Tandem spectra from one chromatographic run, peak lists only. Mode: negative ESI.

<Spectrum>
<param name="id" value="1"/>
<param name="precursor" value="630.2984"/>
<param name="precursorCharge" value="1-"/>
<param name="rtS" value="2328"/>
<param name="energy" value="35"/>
<masses>352.195 370.302 594.335 612.347</masses>
<heights>2 5 3 100</heights>
</Spectrum>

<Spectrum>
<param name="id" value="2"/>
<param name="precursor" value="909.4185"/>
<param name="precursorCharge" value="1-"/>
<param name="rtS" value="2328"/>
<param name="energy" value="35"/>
<masses>405.359 417.327 617.376 649.519 659.372 684.502 710.392 728.435 780.444 891.471</masses>
<heights>6 4 2 46 29 5 5 22 19 100</heights>
</Spectrum>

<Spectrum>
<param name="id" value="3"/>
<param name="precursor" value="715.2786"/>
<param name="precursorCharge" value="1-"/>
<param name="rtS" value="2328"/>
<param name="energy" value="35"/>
<masses>411.182 455.133 467.271 653.307 654.298 671.388 672.422 679.294 697.339 698.315</masses>
<heights>5 9 6 20 7 49 18 8 100 33</heights>
</Spectrum>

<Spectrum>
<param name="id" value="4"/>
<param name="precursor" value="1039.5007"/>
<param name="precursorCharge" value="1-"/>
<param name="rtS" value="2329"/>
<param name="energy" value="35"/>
<masses>893.580 894.568 911.555 912.547 924.836 925.543 926.511 998.470 1022.457 1023.500</masses>
<heights>19 15 47 25 19 90 37 11 100 65</heights>
</Spectrum>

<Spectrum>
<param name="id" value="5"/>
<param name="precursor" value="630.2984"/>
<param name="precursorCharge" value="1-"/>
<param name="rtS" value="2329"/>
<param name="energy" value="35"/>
<masses>370.238 612.381 613.355</masses>
<heights>4 100 31</heights>
</Spectrum>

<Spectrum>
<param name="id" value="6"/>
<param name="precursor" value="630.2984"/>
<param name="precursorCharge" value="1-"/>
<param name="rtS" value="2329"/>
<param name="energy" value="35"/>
<masses>352.161 370.244 594.407 612.365</masses>
<heights>2 4 2 100</heights>
</Spectrum>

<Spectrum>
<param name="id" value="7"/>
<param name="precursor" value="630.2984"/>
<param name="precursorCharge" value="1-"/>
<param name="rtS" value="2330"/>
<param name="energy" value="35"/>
<masses>370.263 612.388 613.362</masses>
<heights>4 100 47</heights>
</Spectrum>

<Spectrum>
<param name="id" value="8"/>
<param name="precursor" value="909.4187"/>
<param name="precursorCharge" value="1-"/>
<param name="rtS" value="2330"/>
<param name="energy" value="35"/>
<masses>405.392 417.375 617.423 649.446 659.466 684.474 710.487 728.389 780.412 891.447</masses>
<heights>7 4 2 47 33 5 3 20 22 100</heights>
</Spectrum>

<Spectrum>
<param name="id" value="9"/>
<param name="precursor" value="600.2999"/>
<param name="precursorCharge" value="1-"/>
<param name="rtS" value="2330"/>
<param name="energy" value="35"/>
<masses>259.183 323.315 340.350 468.290 469.275 486.357 565.291 566.438 582.342 583.351</masses>
<heights>2 5 7 100 4 4 4 3 28 18</heights>
</Spectrum>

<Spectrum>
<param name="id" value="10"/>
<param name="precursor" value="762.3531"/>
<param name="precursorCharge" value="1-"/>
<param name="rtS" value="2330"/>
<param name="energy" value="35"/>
<masses>468.316 582.343 583.360 600.390 642.331 672.394 684.493 702.470 726.360 744.380</masses>
<heights>16 4 6 100 11 55 4 16 11 26</heights>
</Spectrum>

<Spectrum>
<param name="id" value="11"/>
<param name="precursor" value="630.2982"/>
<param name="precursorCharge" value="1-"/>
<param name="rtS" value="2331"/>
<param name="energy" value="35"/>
<masses>370.340 594.367 612.405 613.343</masses>
<heights>4 2 100 24</heights>
</Spectrum>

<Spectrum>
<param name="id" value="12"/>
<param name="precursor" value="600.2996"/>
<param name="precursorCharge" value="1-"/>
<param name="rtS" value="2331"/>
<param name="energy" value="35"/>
<masses>323.257 337.066 340.234 468.337 486.406 548.266 565.381 566.341 582.370 583.338</masses>
<heights>6 3 9 100 4 3 3 3 27 20</heights>
</Spectrum>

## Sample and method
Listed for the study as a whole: food metagenome, blank sample
Instrument: LTQ-FT (Thermo Fisher Scientific)
This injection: organism: food metagenome; food: Cheeses (processed)
Dataset: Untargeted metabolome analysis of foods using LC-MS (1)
